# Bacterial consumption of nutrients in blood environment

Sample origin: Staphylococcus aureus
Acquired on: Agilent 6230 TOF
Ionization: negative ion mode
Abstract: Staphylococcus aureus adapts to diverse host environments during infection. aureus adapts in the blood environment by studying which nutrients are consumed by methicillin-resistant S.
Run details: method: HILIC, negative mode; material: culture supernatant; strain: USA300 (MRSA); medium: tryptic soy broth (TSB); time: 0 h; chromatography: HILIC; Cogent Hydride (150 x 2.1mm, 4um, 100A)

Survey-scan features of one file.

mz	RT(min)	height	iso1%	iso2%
266.133	4.12	8.7e4	-	-
372.210	4.12	7.8e4	-	-
225.060	4.12	6.5e4	-	-
364.197	4.15	1.6e5	19	-
329.107	4.15	6.8e4	-	-
389.123	4.15	6.2e4	-	-
265.131	4.17	5.8e5	-	-
525.248	4.17	5.6e5	28	37
339.096	4.17	2.6e5	18	35
461.216	4.17	2.5e5	26	36
229.154	4.17	1.9e5	16	-
425.241	4.17	1.2e5	27	-
197.998	4.17	1.1e5	8	35
410.184	4.17	8.9e4	27	-
352.179	4.17	6.4e4	-	-
295.105	4.18	1.5e5	-	-
162.021	4.18	6.9e4	-	-
350.183	4.20	1.7e5	-	-
343.147	4.22	1.1e5	-	-
253.111	4.22	5.8e4	-	-
435.235	4.23	6.1e4	-	-
323.105	4.27	9.6e4	-	-
439.085	4.32	6.2e4	-	-
377.085	4.37	3.1e6	15	35
404.104	4.37	5.4e5	16	5
455.101	4.37	5.3e5	16	4
387.114	4.37	5.0e5	17	-
719.201	4.37	5.0e5	28	41
601.245	4.37	1.8e5	28	-
579.208	4.37	6.6e4	26	-
445.073	4.37	6.4e4	17	34
487.303	4.42	7.2e4	-	-
215.138	4.45	8.4e4	14	-
364.186	4.45	6.9e4	-	-
251.115	4.47	1.6e5	15	-
293.048	4.47	1.6e5	11	-
453.194	4.47	9.2e4	-	-
271.084	4.47	6.5e4	-	-
553.234	4.48	1.1e5	33	-
418.120	4.50	1.3e5	17	23
